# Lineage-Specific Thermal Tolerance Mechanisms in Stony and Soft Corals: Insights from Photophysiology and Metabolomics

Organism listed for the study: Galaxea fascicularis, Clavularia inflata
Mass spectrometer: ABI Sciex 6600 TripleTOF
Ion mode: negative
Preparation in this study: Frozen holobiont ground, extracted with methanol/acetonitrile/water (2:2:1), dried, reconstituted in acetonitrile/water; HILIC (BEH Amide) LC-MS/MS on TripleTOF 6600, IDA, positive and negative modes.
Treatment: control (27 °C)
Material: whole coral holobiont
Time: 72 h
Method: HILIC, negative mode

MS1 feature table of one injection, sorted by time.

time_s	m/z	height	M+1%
31	230.045	1.1e4	-
31	652.424	9.6e3	-
31	96.009	8.2e3	-
31	100.933	7.8e3	-
31	99.925	7.7e3	-
31	573.414	7.6e3	-
31	302.139	5.0e3	-
32	340.098	3.2e4	-
32	213.065	3.1e4	-
32	253.215	2.8e4	-
32	702.520	2.1e4	-
32	96.960	1.8e4	-
32	124.991	1.7e4	-
32	340.164	1.1e4	-
32	465.016	9.7e3	-
32	186.055	5.0e3	-
32	450.984	4.5e3	-
32	233.154	4.1e3	-
32	191.996	2.6e4	-
32	217.017	2.2e4	-
32	829.589	1.9e4	-
32	365.097	9.1e3	-
33	161.071	2.5e4	-
33	114.935	6.0e3	-
34	175.023	1.5e4	-
34	177.067	1.1e4	-
34	934.529	2.5e4	-
34	935.531	2.4e4	-
34	319.193	2.3e4	-
34	337.102	2.1e4	-
34	287.112	2.0e4	-
34	654.436	2.0e4	-
34	682.466	1.8e4	-
34	684.482	1.8e4	-
34	226.070	1.7e4	-
34	811.580	1.6e4	79
35	680.452	2.5e4	-
35	322.164	2.1e4	-
35	212.056	2.0e4	-
35	924.513	1.2e4	-
35	618.431	3.0e4	-
35	349.059	2.9e4	-
35	182.045	1.5e4	-
36	355.069	1.7e4	-
37	258.061	2.2e4	-
37	628.423	1.8e4	-
38	780.581	3.2e4	-
38	744.477	3.1e4	-
38	321.107	2.4e4	-
39	930.603	2.5e4	-
39	776.554	2.0e4	43
39	880.632	1.3e4	-
39	551.337	9.9e3	-
39	549.323	8.2e3	-
39	598.327	5.4e3	-
39	113.043	4.9e3	-
40	655.476	2.2e4	-
40	779.571	1.7e4	-
40	913.573	1.6e4	-
40	253.093	1.5e4	-
40	669.492	1.4e4	-
40	878.615	1.2e4	61
40	763.529	1.1e4	-
40	679.465	9.8e3	63
40	210.039	9.2e3	-
40	848.586	8.8e3	-
40	762.530	8.2e3	-
40	836.554	8.1e3	-
40	485.271	8.1e3	-
40	623.340	7.6e3	-
40	98.025	7.2e3	-
40	563.317	6.8e3	-
40	620.424	6.7e3	-
40	650.439	6.6e3	-
40	735.522	6.5e3	-
40	538.308	6.4e3	-
40	463.288	4.7e3	-
40	487.288	4.4e3	-
40	594.504	4.3e3	-
41	955.536	3.2e4	56
41	794.583	2.4e4	-
41	764.537	2.3e4	-
41	994.538	1.9e4	97
41	909.548	1.7e4	59
41	707.495	1.5e4	56
41	1021.556	1.3e4	-
41	929.521	1.2e4	-
41	740.499	1.0e4	46
41	822.557	1.0e4	41
41	709.511	1.0e4	-
41	781.584	9.9e3	-
41	278.247	9.3e3	-
41	951.541	9.1e3	87
41	873.629	8.5e3	-
41	967.517	8.2e3	-
41	308.293	7.4e3	-
41	699.352	7.4e3	-
41	705.481	6.4e3	50
41	874.617	6.1e3	-
41	895.604	6.0e3	-
41	983.567	5.4e3	-
41	907.537	5.2e3	-
41	644.483	4.2e3	-
41	336.083	4.1e3	-
41	490.310	3.7e3	-
41	390.291	3.5e3	-
41	838.562	3.1e4	54
41	800.549	3.1e4	51
41	766.558	2.6e4	-
41	798.556	2.6e4	55
41	796.547	1.9e4	-
41	681.481	1.9e4	50
41	808.622	1.9e4	70
41	621.267	1.6e4	-
41	792.556	1.3e4	-
41	789.536	1.2e4	-
41	882.649	1.0e4	-
41	806.566	9.6e3	59
41	327.161	9.3e3	-
41	897.631	8.5e3	-
41	847.594	7.9e3	-
41	910.607	7.5e3	-
41	739.502	7.4e3	-
41	657.243	7.0e3	-
41	166.050	6.8e3	-
41	820.572	6.7e3	-
41	771.494	6.5e3	-
41	734.508	5.8e3	-
41	898.620	5.8e3	-
41	768.579	4.8e3	-
41	418.322	3.7e3	-
41	600.398	3.4e3	-
41	119.016	2.5e3	-
42	237.087	3.1e4	-
42	782.608	3.1e4	50
42	754.567	2.1e4	29
42	796.621	2.1e4	43
42	810.565	2.1e4	68
42	76.970	1.8e4	-
42	712.530	1.5e4	39
42	872.597	8.6e3	-
42	273.027	7.9e3	-
42	768.531	7.8e3	-
42	464.308	7.6e3	-
42	534.484	5.7e3	-
42	164.034	5.6e3	-
42	94.980	5.3e3	-
42	809.573	5.1e3	-
42	577.240	3.5e3	-
42	83.014	3.3e3	-
43	93.034	2.2e4	-
43	220.876	1.6e4	-
43	171.011	1.4e4	-
43	491.318	1.3e4	-
43	168.011	1.1e4	-
43	138.023	8.5e3	-
43	126.001	7.6e3	-
43	631.439	7.1e3	-
43	673.340	6.2e3	-
43	125.024	6.1e3	-
43	194.045	5.5e3	-
43	628.430	5.5e3	-
43	355.156	4.9e3	-
43	465.367	4.4e3	-
43	153.018	3.2e3	-
43	451.088	2.7e3	-
43	155.034	2.6e3	-
43	113.024	2.0e4	-
43	467.385	1.8e4	40
43	435.323	1.5e4	27
43	489.302	1.2e4	-
43	437.338	1.1e4	-
43	185.045	1.1e4	-
43	97.029	1.0e4	-
43	429.211	9.4e3	-
43	175.017	7.7e3	-
43	464.357	7.2e3	-
43	622.273	4.4e3	-
43	558.293	4.3e3	-
43	554.306	4.2e3	-
43	144.041	3.7e3	-
43	115.040	3.6e3	-
43	195.029	3.6e3	-
43	221.058	3.6e3	-
43	294.060	3.4e3	-
43	314.147	3.3e3	-
43	226.033	2.6e3	-
44	460.279	2.4e4	32
44	545.247	2.2e4	34
44	815.529	2.1e4	-
44	572.268	1.8e4	51
44	439.355	1.6e4	32
44	406.123	1.6e4	-
44	161.044	1.4e4	-
44	236.019	1.3e4	-
44	653.460	1.2e4	-
44	157.123	1.0e4	-
44	95.952	9.1e3	-
44	525.272	8.1e3	-
44	523.251	7.6e3	-
44	458.264	7.1e3	-
44	238.072	6.2e3	-
44	239.054	6.1e3	-
44	282.061	6.0e3	-
44	686.499	5.9e3	-
44	171.138	5.8e3	-
44	289.084	5.5e3	-
44	831.473	5.5e3	-
44	178.050	5.4e3	-
44	212.056	5.2e3	-
44	182.045	5.1e3	-
44	205.034	5.1e3	-
44	600.296	5.0e3	-
44	169.013	4.4e3	-
44	969.518	4.2e3	-
44	349.087	4.2e3	-
44	684.262	3.9e3	-
44	173.008	3.7e3	-
44	267.145	3.7e3	-
44	152.035	3.7e3	-
44	219.174	3.5e3	-
44	199.169	3.2e3	-
44	248.018	3.2e3	-
44	397.200	3.2e3	-
44	119.975	2.9e3	-
44	143.107	2.9e3	-
44	117.928	2.9e3	-
44	180.032	2.9e3	-
44	229.199	2.4e3	-
44	183.003	2.3e3	-
45	432.248	3.2e4	25
45	450.286	2.7e4	-
45	616.419	2.2e4	-
45	383.292	1.6e4	24
45	524.273	1.3e4	-
45	348.119	1.3e4	-
45	286.988	1.0e4	-
45	381.274	6.8e3	-
45	250.143	6.1e3	-
45	449.287	6.1e3	-
45	233.153	5.9e3	-
45	332.172	5.4e3	-
45	1070.805	4.7e3	-
45	121.029	4.3e3	-
45	1099.834	4.0e3	-
45	488.148	3.9e3	-
45	237.030	3.8e3	-
45	192.029	3.7e3	-
45	392.108	3.7e3	-
45	277.114	3.6e3	-
45	322.069	3.3e3	-
45	148.038	2.9e3	-
45	251.201	1.1e4	-
45	266.149	9.3e3	-
45	359.293	8.7e3	-
45	125.928	3.3e3	-
46	241.001	2.7e4	-
46	357.278	1.4e4	-
46	287.273	1.1e4	-
46	355.262	1.1e4	-
46	337.307	8.4e3	-
46	588.348	3.2e3	-
46	220.061	2.1e3	-
47	330.215	2.9e4	-
47	210.022	2.3e4	15
47	147.029	1.9e4	-
47	355.068	1.2e4	-
47	274.038	9.3e3	-
47	99.925	8.3e3	-
47	284.990	7.0e3	-
47	223.042	6.3e3	-
47	306.054	6.0e3	-
47	141.018	5.5e3	-
47	181.050	4.0e3	-
47	560.315	3.6e3	-
47	304.058	3.1e4	-
47	476.274	2.6e4	-
47	604.419	2.5e4	-
47	311.293	2.1e4	-
47	205.195	1.3e4	-
47	474.262	8.2e3	-
47	180.012	4.2e3	-
47	256.995	4.0e3	-
48	293.246	3.0e4	-
48	349.273	1.6e4	-
48	406.158	1.3e4	-
48	315.229	8.7e3	-
48	201.039	3.1e3	-
48	267.231	2.3e4	-
48	350.005	2.0e4	-
48	385.155	1.9e4	-
48	300.264	1.6e4	-
48	383.155	1.5e4	-
48	203.179	1.4e4	-
48	326.195	1.2e4	-
48	394.225	1.2e4	-
48	304.098	7.4e3	-
48	280.358	6.4e3	-
48	248.137	4.3e3	-
48	257.065	4.2e3	-
48	404.243	3.9e3	-
48	345.156	3.8e3	-
48	524.183	2.0e3	-
49	252.417	2.6e4	-
49	231.210	2.3e4	-
49	348.006	2.1e4	-
49	216.050	1.7e4	-
49	254.426	1.5e4	-
49	344.159	1.0e4	-
49	175.023	6.8e3	-
49	142.050	4.9e3	-
50	377.265	2.8e4	-
50	241.216	2.3e4	-
50	333.991	2.1e4	-
50	185.011	1.1e4	-
50	267.096	1.0e4	-
50	462.295	8.2e3	-
50	330.106	7.5e3	-
50	250.070	5.7e3	-
50	159.029	5.0e3	-
50	257.062	4.2e3	-
50	332.158	3.9e3	-
50	402.226	3.7e3	-
50	334.986	2.8e3	-
50	391.156	2.2e3	-
50	264.967	2.1e3	-
50	245.762	4.1e3	-
50	392.818	3.7e3	-
50	250.074	3.7e3	-
50	277.107	2.9e3	-
50	202.035	2.7e3	-
51	857.462	2.9e4	-
51	199.169	2.7e4	-
51	343.224	2.3e4	20
51	810.468	2.3e4	-
51	853.504	2.1e4	-
51	537.301	1.6e4	-
51	796.500	1.5e4	-
51	845.380	8.3e3	-
51	223.168	6.2e3	-
51	749.525	5.5e3	-
51	790.530	4.6e3	-
51	130.014	4.3e3	-
51	438.251	3.7e3	-
51	198.039	3.6e3	-
51	72.993	2.2e3	-
52	347.220	3.2e4	-
52	801.407	2.1e4	-
52	390.152	1.3e4	-
52	890.551	8.0e3	-
52	175.148	6.8e3	-
52	81.365	6.5e3	-
52	210.038	5.7e3	-
52	295.959	4.7e3	-
52	184.024	3.8e3	-
52	293.961	3.5e3	-
52	276.087	3.3e3	-
52	204.051	2.9e3	-
52	818.454	2.7e3	-
52	232.045	2.0e4	-
52	806.465	1.8e4	-
52	834.454	1.4e4	-
52	243.764	9.3e3	-
52	481.026	8.0e3	-
52	386.025	7.2e3	-
52	779.544	6.1e3	-
52	497.017	4.1e3	-
52	305.138	3.8e3	-
52	214.034	3.7e3	-
52	140.985	3.6e3	-
52	863.536	3.0e3	-
52	826.509	2.4e3	-
53	617.226	1.2e4	21
53	376.213	1.1e4	-
53	776.530	5.9e3	-
53	403.258	5.4e3	-
53	325.987	5.2e3	-
53	870.496	5.1e3	-
53	792.456	4.7e3	-
53	399.134	4.6e3	-
53	80.666	4.6e3	-
53	854.626	4.5e3	-
53	362.199	4.2e3	-
53	220.045	3.8e3	-
53	241.766	3.8e3	-
53	477.051	3.7e3	-
53	180.841	2.0e4	-
53	293.175	1.3e4	-
53	449.264	1.3e4	-
53	381.261	8.9e3	-
53	862.470	8.8e3	-
53	860.474	8.5e3	-
53	701.193	6.5e3	-
53	182.824	6.3e3	-
53	794.458	5.9e3	-
53	397.127	5.6e3	-
53	477.217	5.6e3	-
53	327.982	5.4e3	-
53	79.361	5.1e3	-
53	78.675	4.9e3	-
